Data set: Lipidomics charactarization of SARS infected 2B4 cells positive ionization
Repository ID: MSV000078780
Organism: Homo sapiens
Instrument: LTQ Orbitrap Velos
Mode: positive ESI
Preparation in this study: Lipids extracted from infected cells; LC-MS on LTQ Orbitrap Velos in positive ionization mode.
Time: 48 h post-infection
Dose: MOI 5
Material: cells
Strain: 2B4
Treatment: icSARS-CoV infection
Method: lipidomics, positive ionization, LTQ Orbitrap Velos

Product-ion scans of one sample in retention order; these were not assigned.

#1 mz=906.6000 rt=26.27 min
<peaks>
[282.983, 17]
[646.484, 39]
[777.533, 14]
[834.805, 14]
[870.646, 21]
[871.577, 19]
[874.522, 14]
[888.618, 100]
[889.541, 42]
[906.612, 27]
</peaks>

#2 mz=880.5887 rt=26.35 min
<peaks>
[184.040, 34]
[227.265, 22]
[552.431, 18]
[570.421, 71]
[605.600, 14]
[608.566, 15]
[861.997, 21]
[862.656, 100]
[863.558, 18]
[864.350, 14]
</peaks>

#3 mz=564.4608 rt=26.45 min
<peaks>
[270.265, 100]
[321.175, 21]
[546.483, 50]
</peaks>

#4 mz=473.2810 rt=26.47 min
<peaks>
[211.052, 7]
[305.093, 15]
[327.229, 4]
[361.156, 69]
[373.271, 6]
[417.218, 100]
[427.318, 13]
[473.282, 5]
</peaks>

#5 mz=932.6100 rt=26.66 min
<peaks>
[286.933, 100]
[287.986, 26]
[627.584, 32]
[691.419, 18]
[729.506, 16]
[747.363, 28]
[876.597, 19]
[903.639, 36]
[914.633, 83]
[915.631, 20]
</peaks>

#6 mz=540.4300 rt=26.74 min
<peaks>
[270.279, 100]
[271.282, 14]
[272.285, 5]
[288.289, 14]
[316.284, 5]
[340.321, 11]
[358.221, 7]
[484.362, 24]
[521.438, 20]
[522.407, 16]
</peaks>

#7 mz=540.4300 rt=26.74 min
<peaks>
[270.248, 85]
[271.235, 27]
[288.249, 17]
[316.262, 9]
[340.268, 18]
[344.263, 9]
[484.354, 50]
[521.488, 57]
[522.440, 100]
[523.390, 17]
</peaks>

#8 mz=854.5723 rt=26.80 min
<peaks>
[183.956, 38]
[259.105, 34]
[526.285, 12]
[544.341, 100]
[628.614, 16]
[655.591, 60]
[794.640, 16]
[835.584, 20]
[836.589, 88]
[837.599, 31]
</peaks>

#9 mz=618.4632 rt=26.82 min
<peaks>
[279.208, 13]
[342.302, 10]
[363.105, 12]
[531.403, 57]
[545.350, 10]
[562.403, 12]
[583.444, 14]
[599.610, 10]
[600.493, 100]
[601.420, 49]
</peaks>

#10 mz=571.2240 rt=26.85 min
<peaks>
[197.173, 19]
[339.998, 12]
[515.352, 7]
[552.656, 5]
[554.161, 100]
</peaks>

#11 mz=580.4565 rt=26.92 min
<peaks>
[270.238, 100]
[270.861, 7]
[337.192, 9]
[562.499, 32]
</peaks>

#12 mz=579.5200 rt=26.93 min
<peaks>
[239.274, 5]
[265.234, 7]
[266.212, 9]
[267.225, 5]
[270.270, 100]
[337.193, 9]
[487.320, 5]
[523.282, 5]
[561.433, 5]
[562.491, 36]
</peaks>

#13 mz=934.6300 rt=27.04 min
<peaks>
[283.070, 10]
[652.527, 5]
[673.529, 15]
[674.565, 100]
[676.641, 7]
[878.602, 5]
[898.655, 7]
[905.681, 9]
[916.670, 46]
[917.716, 4]
</peaks>

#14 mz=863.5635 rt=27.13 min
<peaks>
[510.451, 21]
[511.501, 21]
[603.689, 33]
[649.495, 9]
[652.612, 32]
[677.565, 7]
[678.587, 100]
[819.618, 11]
[845.628, 53]
[846.549, 12]
</peaks>

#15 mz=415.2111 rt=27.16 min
<peaks>
[119.041, 100]
[127.020, 7]
[133.000, 6]
[219.050, 4]
[247.109, 4]
[277.084, 8]
[295.103, 25]
[359.232, 5]
[396.451, 4]
[397.333, 18]
</peaks>

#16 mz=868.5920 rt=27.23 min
<peaks>
[184.094, 13]
[454.400, 27]
[508.377, 7]
[628.568, 6]
[683.637, 15]
[832.630, 14]
[833.570, 6]
[850.622, 100]
[851.735, 12]
[868.582, 6]
</peaks>

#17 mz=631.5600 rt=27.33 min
<peaks>
[163.092, 18]
[267.235, 23]
[268.247, 20]
[271.215, 18]
[289.239, 24]
[290.222, 25]
[342.307, 19]
[345.278, 73]
[346.270, 100]
[556.564, 24]
</peaks>

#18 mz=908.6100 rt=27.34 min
<peaks>
[282.999, 27]
[626.767, 15]
[647.671, 21]
[648.637, 100]
[650.605, 34]
[712.734, 23]
[835.584, 17]
[879.658, 77]
[890.621, 98]
[891.889, 16]
</peaks>

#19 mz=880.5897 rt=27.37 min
<peaks>
[184.048, 13]
[570.449, 10]
[579.552, 17]
[599.768, 8]
[605.635, 16]
[621.568, 12]
[793.549, 17]
[845.712, 12]
[862.572, 100]
[863.763, 15]
</peaks>

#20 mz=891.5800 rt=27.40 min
<peaks>
[539.390, 4]
[584.559, 4]
[611.404, 4]
[629.587, 21]
[630.585, 33]
[631.591, 100]
[706.753, 4]
[862.703, 10]
[873.625, 37]
[874.727, 6]
</peaks>

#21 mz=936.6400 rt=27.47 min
<peaks>
[676.668, 21]
[694.395, 22]
[695.385, 28]
[732.500, 14]
[733.537, 31]
[750.499, 46]
[751.447, 100]
[789.538, 17]
[807.526, 25]
[901.727, 22]
</peaks>

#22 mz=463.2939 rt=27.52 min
<peaks>
[363.232, 73]
[407.284, 11]
[427.353, 100]
[433.336, 9]
[445.378, 23]
</peaks>

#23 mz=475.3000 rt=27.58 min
<peaks>
[251.047, 5]
[305.131, 4]
[306.132, 8]
[307.110, 23]
[361.193, 11]
[362.196, 67]
[363.199, 100]
[418.259, 10]
[419.226, 19]
[419.268, 29]
</peaks>

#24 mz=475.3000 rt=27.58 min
<peaks>
[363.184, 11]
[418.314, 15]
[419.267, 100]
</peaks>

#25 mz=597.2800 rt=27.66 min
<peaks>
[239.193, 27]
[240.206, 9]
[241.251, 6]
[321.998, 6]
[322.982, 6]
[323.983, 17]
[541.178, 7]
[550.510, 6]
[579.417, 23]
[580.266, 100]
</peaks>

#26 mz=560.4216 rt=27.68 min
<peaks>
[417.275, 9]
[473.422, 12]
[500.422, 15]
[504.341, 73]
[514.409, 9]
[518.398, 9]
[524.452, 16]
[525.383, 11]
[542.474, 100]
[543.399, 41]
</peaks>

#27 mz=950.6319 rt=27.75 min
<peaks>
[597.206, 8]
[653.268, 33]
[691.282, 11]
[709.315, 90]
[709.938, 3]
[747.449, 21]
[765.409, 100]
[803.502, 9]
[821.386, 13]
[859.580, 6]
</peaks>

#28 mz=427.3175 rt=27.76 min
<peaks>
[327.206, 100]
[345.237, 7]
[371.229, 13]
[381.307, 3]
[397.293, 16]
[409.320, 26]
</peaks>

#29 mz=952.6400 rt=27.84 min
<peaks>
[654.317, 27]
[655.310, 28]
[692.484, 22]
[709.341, 14]
[710.421, 56]
[711.376, 73]
[749.477, 22]
[766.448, 49]
[767.435, 100]
[823.466, 13]
</peaks>

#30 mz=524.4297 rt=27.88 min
<peaks>
[270.281, 100]
[271.268, 5]
[506.444, 18]
[507.432, 7]
</peaks>

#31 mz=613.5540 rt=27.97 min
<peaks>
[203.117, 33]
[253.232, 14]
[269.174, 100]
[271.203, 17]
[287.180, 29]
[309.248, 27]
[327.256, 69]
[381.301, 15]
[557.345, 28]
[595.372, 32]
</peaks>

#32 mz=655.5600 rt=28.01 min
<peaks>
[203.121, 29]
[267.197, 28]
[297.207, 27]
[315.220, 23]
[341.279, 100]
[342.279, 30]
[371.282, 98]
[599.381, 37]
[637.494, 28]
[638.341, 21]
</peaks>

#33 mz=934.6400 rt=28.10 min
<peaks>
[527.351, 7]
[637.310, 8]
[674.720, 11]
[693.335, 32]
[731.495, 27]
[749.377, 100]
[787.592, 10]
[805.516, 17]
[843.672, 9]
[899.623, 12]
</peaks>

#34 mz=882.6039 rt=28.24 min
<peaks>
[184.109, 13]
[544.350, 27]
[572.486, 12]
[622.582, 26]
[627.564, 77]
[697.666, 12]
[795.500, 17]
[847.599, 13]
[864.568, 100]
[865.705, 16]
</peaks>

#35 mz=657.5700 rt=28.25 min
<peaks>
[201.086, 22]
[203.094, 34]
[204.088, 23]
[267.207, 24]
[298.177, 22]
[341.250, 61]
[342.258, 67]
[371.257, 63]
[372.255, 100]
[657.568, 40]
</peaks>

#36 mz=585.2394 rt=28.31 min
<peaks>
[211.154, 28]
[339.994, 18]
[529.323, 5]
[566.611, 4]
[568.137, 100]
</peaks>

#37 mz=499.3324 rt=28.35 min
<peaks>
[387.208, 19]
[443.271, 100]
[499.326, 11]
</peaks>

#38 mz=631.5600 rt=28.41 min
<peaks>
[265.237, 10]
[271.218, 6]
[272.239, 6]
[293.282, 12]
[341.307, 70]
[342.312, 100]
[343.304, 33]
[345.285, 6]
[346.278, 9]
[349.323, 6]
</peaks>

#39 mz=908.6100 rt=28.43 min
<peaks>
[282.917, 29]
[521.032, 15]
[647.547, 27]
[648.589, 92]
[712.650, 23]
[750.805, 17]
[852.506, 17]
[879.683, 57]
[890.622, 100]
[891.470, 31]
</peaks>

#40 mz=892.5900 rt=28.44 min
<peaks>
[501.218, 33]
[557.284, 35]
[651.342, 25]
[689.424, 34]
[707.356, 88]
[745.463, 49]
[763.414, 100]
[801.539, 28]
[819.473, 47]
[857.576, 17]
</peaks>

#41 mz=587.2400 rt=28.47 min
<peaks>
[211.151, 16]
[213.236, 4]
[340.004, 4]
[342.031, 13]
[569.061, 5]
[570.186, 100]
</peaks>

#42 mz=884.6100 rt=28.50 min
<peaks>
[184.081, 11]
[282.981, 29]
[508.455, 17]
[603.596, 12]
[623.621, 11]
[624.610, 26]
[625.515, 20]
[699.495, 12]
[866.605, 100]
[867.621, 22]
</peaks>

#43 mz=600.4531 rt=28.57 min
<peaks>
[269.146, 7]
[270.273, 8]
[313.258, 97]
[314.250, 73]
[453.441, 6]
[488.355, 6]
[543.343, 22]
[544.391, 100]
[582.419, 34]
[583.414, 41]
</peaks>

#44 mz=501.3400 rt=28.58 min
<peaks>
[443.336, 13]
[444.321, 100]
[445.274, 76]
[445.962, 4]
</peaks>

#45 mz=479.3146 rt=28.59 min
<peaks>
[237.101, 14]
[293.143, 37]
[423.258, 100]
[424.276, 4]
[460.454, 3]
[461.350, 13]
</peaks>

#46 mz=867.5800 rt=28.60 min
<peaks>
[184.001, 10]
[607.573, 15]
[656.608, 65]
[682.650, 40]
[689.590, 18]
[729.634, 12]
[769.573, 12]
[831.624, 13]
[849.599, 100]
[867.583, 20]
</peaks>

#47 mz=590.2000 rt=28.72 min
<peaks>
[251.167, 8]
[298.305, 10]
[442.358, 11]
[449.361, 8]
[530.394, 9]
[533.367, 10]
[534.378, 9]
[571.468, 24]
[572.533, 46]
[573.397, 100]
</peaks>

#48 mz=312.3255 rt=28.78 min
<peaks>
[192.213, 11]
[241.229, 8]
[256.142, 19]
[276.240, 14]
[277.280, 10]
[282.320, 8]
[284.241, 7]
[293.282, 15]
[294.258, 100]
[295.244, 36]
</peaks>

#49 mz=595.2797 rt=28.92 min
<peaks>
[239.171, 24]
[321.993, 58]
[539.314, 3]
[577.612, 10]
[578.263, 100]
</peaks>

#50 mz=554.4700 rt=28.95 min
<peaks>
[282.144, 2]
[298.281, 14]
[299.293, 18]
[300.285, 7]
[498.389, 6]
[535.499, 42]
[536.489, 66]
[537.498, 3]
[554.465, 100]
</peaks>

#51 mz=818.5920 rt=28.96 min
<peaks>
[184.047, 18]
[633.642, 8]
[676.575, 3]
[784.655, 41]
[800.660, 100]
</peaks>

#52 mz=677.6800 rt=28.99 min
<peaks>
[184.036, 40]
[185.018, 7]
[321.313, 8]
[322.375, 5]
[338.355, 50]
[339.356, 100]
[340.275, 76]
[621.414, 15]
[659.489, 9]
[660.562, 5]
</peaks>

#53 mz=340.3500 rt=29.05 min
<peaks>
[241.251, 3]
[255.257, 4]
[269.282, 4]
[283.282, 4]
[304.331, 54]
[305.297, 6]
[322.332, 100]
[323.311, 10]
</peaks>

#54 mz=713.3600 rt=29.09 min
<peaks>
[298.266, 5]
[577.735, 10]
[578.496, 37]
[579.477, 73]
[650.289, 14]
[657.498, 7]
[678.323, 5]
[695.655, 21]
[696.382, 100]
[705.133, 4]
</peaks>

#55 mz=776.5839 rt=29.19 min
<peaks>
[184.033, 56]
[577.557, 12]
[591.549, 87]
[592.190, 4]
[758.612, 100]
</peaks>

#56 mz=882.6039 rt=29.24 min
<peaks>
[544.432, 31]
[622.597, 52]
[623.656, 16]
[683.690, 14]
[795.500, 25]
[796.623, 18]
[802.548, 14]
[811.966, 15]
[856.992, 27]
[864.656, 100]
</peaks>

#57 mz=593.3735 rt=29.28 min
<peaks>
[266.207, 13]
[298.276, 34]
[519.372, 21]
[536.494, 20]
[537.392, 100]
[547.567, 37]
[574.625, 26]
[575.512, 72]
[576.493, 20]
[584.935, 33]
</peaks>

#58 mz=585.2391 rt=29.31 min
<peaks>
[211.136, 30]
[339.992, 19]
[529.422, 4]
[568.140, 100]
</peaks>

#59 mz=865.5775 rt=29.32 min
<peaks>
[491.576, 8]
[605.678, 35]
[652.723, 8]
[654.657, 28]
[679.731, 23]
[680.683, 100]
[764.555, 9]
[847.652, 57]
[848.647, 27]
[858.433, 11]
</peaks>

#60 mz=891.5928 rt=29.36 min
<peaks>
[539.359, 5]
[606.732, 3]
[607.434, 6]
[631.622, 62]
[705.613, 11]
[706.690, 100]
[855.732, 4]
[862.735, 4]
[873.642, 22]
[874.593, 6]
</peaks>

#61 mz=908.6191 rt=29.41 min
<peaks>
[283.011, 21]
[327.241, 13]
[570.442, 13]
[591.612, 11]
[647.654, 17]
[648.491, 100]
[873.802, 30]
[879.685, 14]
[890.630, 61]
[891.743, 19]
</peaks>

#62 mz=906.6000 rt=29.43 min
<peaks>
[301.096, 17]
[605.405, 15]
[606.553, 22]
[646.588, 73]
[721.545, 16]
[788.726, 19]
[819.576, 20]
[847.817, 17]
[888.680, 100]
[889.645, 30]
</peaks>

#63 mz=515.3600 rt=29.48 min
<peaks>
[457.400, 14]
[458.341, 100]
[459.265, 45]
</peaks>

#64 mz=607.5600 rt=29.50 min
<peaks>
[247.191, 19]
[248.186, 20]
[265.194, 93]
[266.212, 100]
[267.211, 53]
[268.221, 34]
[321.237, 17]
[322.252, 24]
[532.537, 24]
[551.191, 37]
</peaks>

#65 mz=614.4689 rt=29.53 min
<peaks>
[203.167, 15]
[269.220, 32]
[270.245, 22]
[327.267, 88]
[328.297, 51]
[558.352, 41]
[579.418, 40]
[595.826, 37]
[596.499, 79]
[597.418, 100]
</peaks>

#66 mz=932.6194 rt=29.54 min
<peaks>
[255.287, 20]
[287.034, 28]
[660.575, 17]
[672.627, 19]
[747.606, 19]
[876.770, 18]
[896.790, 27]
[897.759, 22]
[914.606, 100]
[915.674, 42]
</peaks>

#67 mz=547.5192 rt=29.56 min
<peaks>
[210.136, 100]
[227.163, 36]
[505.322, 7]
[512.518, 4]
[529.554, 7]
[530.503, 85]
[531.131, 3]
</peaks>

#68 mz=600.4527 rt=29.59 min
<peaks>
[204.262, 6]
[313.279, 75]
[314.305, 100]
[344.285, 7]
[513.436, 41]
[523.461, 10]
[544.402, 13]
[565.467, 10]
[582.371, 30]
[583.540, 55]
</peaks>

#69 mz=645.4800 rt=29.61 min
<peaks>
[132.091, 44]
[133.141, 18]
[184.061, 16]
[287.234, 17]
[341.338, 18]
[342.265, 16]
[360.348, 28]
[589.474, 33]
[627.471, 100]
[628.484, 34]
</peaks>

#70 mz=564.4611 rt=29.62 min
<peaks>
[265.104, 8]
[270.243, 100]
[316.292, 10]
[332.284, 5]
[423.377, 3]
[508.411, 25]
[546.456, 28]
[564.467, 42]
</peaks>

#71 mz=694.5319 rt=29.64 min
<peaks>
[182.123, 40]
[183.989, 89]
[301.314, 9]
[309.311, 8]
[319.279, 36]
[337.256, 100]
[355.271, 14]
[514.405, 18]
[638.390, 26]
[676.461, 28]
</peaks>

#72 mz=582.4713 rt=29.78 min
<peaks>
[298.272, 66]
[316.291, 58]
[342.285, 4]
[354.284, 5]
[372.297, 100]
[373.287, 59]
[456.343, 5]
[526.302, 6]
[564.475, 63]
[565.514, 9]
</peaks>

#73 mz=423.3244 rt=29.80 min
<peaks>
[311.178, 5]
[339.259, 5]
[353.240, 4]
[367.268, 100]
[387.376, 4]
[395.405, 11]
[404.438, 5]
[405.368, 48]
[406.368, 9]
[408.326, 54]
</peaks>

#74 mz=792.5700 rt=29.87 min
<peaks>
[605.602, 13]
[606.609, 19]
[607.556, 100]
[608.165, 5]
[774.589, 5]
</peaks>

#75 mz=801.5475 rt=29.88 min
<peaks>
[183.976, 22]
[203.052, 7]
[219.078, 100]
[580.373, 9]
[620.412, 8]
[621.428, 6]
[728.364, 9]
[782.660, 13]
[783.710, 23]
[784.520, 26]
</peaks>

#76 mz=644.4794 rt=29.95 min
<peaks>
[132.110, 49]
[285.208, 27]
[341.314, 50]
[355.337, 32]
[359.297, 57]
[360.304, 23]
[588.412, 32]
[609.499, 33]
[626.525, 100]
[627.484, 77]
</peaks>

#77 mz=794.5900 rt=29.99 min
<peaks>
[184.017, 81]
[436.303, 21]
[521.493, 46]
[523.514, 100]
[549.516, 42]
[607.595, 52]
[608.612, 28]
[609.601, 95]
[653.585, 24]
[776.621, 58]
</peaks>

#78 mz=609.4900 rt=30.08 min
<peaks>
[298.291, 100]
[299.286, 29]
[337.202, 5]
[553.363, 6]
[590.520, 19]
[591.526, 13]
</peaks>

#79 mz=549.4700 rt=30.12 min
<peaks>
[219.121, 22]
[220.121, 12]
[270.255, 100]
[271.266, 71]
[305.179, 10]
[306.200, 7]
[313.222, 5]
[492.416, 4]
[493.324, 38]
[531.437, 10]
</peaks>

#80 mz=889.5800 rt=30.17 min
<peaks>
[282.963, 37]
[283.994, 12]
[284.981, 9]
[505.243, 19]
[607.597, 20]
[627.652, 14]
[628.575, 16]
[629.582, 100]
[871.590, 38]
[872.533, 9]
</peaks>

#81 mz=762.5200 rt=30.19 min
<peaks>
[184.027, 26]
[184.999, 4]
[563.589, 4]
[577.567, 100]
[744.622, 67]
[745.271, 4]
</peaks>

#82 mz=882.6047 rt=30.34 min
<peaks>
[184.059, 11]
[621.592, 11]
[622.610, 54]
[627.643, 21]
[683.705, 10]
[723.688, 10]
[795.624, 21]
[847.729, 13]
[864.621, 100]
[865.567, 19]
</peaks>

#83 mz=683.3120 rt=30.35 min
<peaks>
[309.260, 13]
[364.267, 15]
[365.297, 17]
[548.438, 19]
[549.422, 47]
[624.550, 71]
[627.497, 41]
[647.562, 10]
[665.523, 66]
[666.349, 100]
</peaks>

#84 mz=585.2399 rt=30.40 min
<peaks>
[211.133, 34]
[297.251, 6]
[298.290, 8]
[339.965, 19]
[528.364, 4]
[529.327, 15]
[566.496, 14]
[567.624, 38]
[568.236, 100]
[568.857, 5]
</peaks>

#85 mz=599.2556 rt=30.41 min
<peaks>
[225.180, 33]
[269.206, 3]
[313.269, 46]
[339.983, 19]
[543.368, 7]
[580.669, 5]
[582.127, 100]
[582.794, 4]
</peaks>

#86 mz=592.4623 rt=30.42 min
<peaks>
[104.107, 100]
[125.000, 3]
[184.073, 18]
[298.310, 41]
[321.206, 10]
[574.483, 6]
</peaks>

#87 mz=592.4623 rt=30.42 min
<peaks>
[265.192, 4]
[298.294, 100]
[321.194, 19]
[574.516, 42]
[575.273, 4]
</peaks>

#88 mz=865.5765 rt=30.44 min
<peaks>
[578.599, 5]
[605.601, 6]
[606.685, 5]
[654.639, 15]
[679.624, 11]
[680.618, 100]
[778.621, 8]
[830.660, 5]
[847.573, 31]
[848.508, 8]
</peaks>

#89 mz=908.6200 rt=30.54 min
<peaks>
[282.965, 25]
[626.548, 12]
[647.694, 17]
[648.533, 100]
[649.499, 10]
[666.663, 9]
[879.650, 13]
[890.616, 54]
[891.554, 11]
[900.257, 10]
</peaks>

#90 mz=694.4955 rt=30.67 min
<peaks>
[184.000, 29]
[309.309, 8]
[311.349, 8]
[319.340, 9]
[337.338, 26]
[514.481, 13]
[607.396, 100]
[638.473, 29]
[676.478, 28]
[677.406, 8]
</peaks>

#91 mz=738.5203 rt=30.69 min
<peaks>
[183.990, 82]
[184.999, 12]
[364.237, 41]
[375.201, 94]
[378.278, 18]
[597.512, 58]
[603.593, 12]
[682.431, 13]
[720.557, 100]
[721.507, 34]
</peaks>

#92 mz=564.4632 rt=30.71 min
<peaks>
[240.049, 4]
[265.112, 10]
[270.258, 100]
[316.306, 3]
[321.210, 3]
[508.421, 68]
[528.384, 12]
[546.468, 28]
[547.426, 4]
</peaks>

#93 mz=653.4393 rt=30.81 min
<peaks>
[199.083, 11]
[259.075, 11]
[341.305, 21]
[369.274, 11]
[515.386, 33]
[517.368, 30]
[533.385, 74]
[597.373, 45]
[634.753, 11]
[635.481, 100]
</peaks>

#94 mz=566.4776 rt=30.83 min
<peaks>
[270.239, 6]
[271.330, 5]
[295.113, 14]
[298.278, 82]
[316.298, 19]
[356.226, 6]
[509.424, 4]
[510.379, 8]
[548.498, 100]
[549.444, 8]
</peaks>

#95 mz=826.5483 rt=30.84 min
<peaks>
[95.087, 3]
[102.055, 4]
[132.138, 12]
[184.073, 100]
[185.076, 4]
[222.013, 4]
[341.305, 13]
[627.530, 7]
</peaks>

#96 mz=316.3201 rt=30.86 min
<peaks>
[187.194, 8]
[188.138, 11]
[204.183, 8]
[256.254, 18]
[260.203, 29]
[270.238, 100]
[280.309, 11]
[298.311, 52]
[299.200, 10]
[316.318, 96]
</peaks>

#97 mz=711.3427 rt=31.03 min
<peaks>
[597.377, 11]
[637.374, 15]
[655.450, 15]
[693.703, 9]
[694.324, 100]
</peaks>

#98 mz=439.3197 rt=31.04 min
<peaks>
[233.142, 15]
[243.085, 4]
[327.053, 19]
[382.284, 9]
[383.241, 100]
[384.172, 5]
[420.376, 5]
[421.334, 20]
</peaks>

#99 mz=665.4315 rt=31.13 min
<peaks>
[443.277, 5]
[499.357, 4]
[553.348, 5]
[591.430, 13]
[609.417, 53]
[647.463, 100]
</peaks>

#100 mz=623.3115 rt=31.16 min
<peaks>
[267.216, 31]
[321.981, 16]
[357.009, 3]
[511.272, 12]
[566.736, 3]
[567.354, 100]
[606.218, 52]
</peaks>
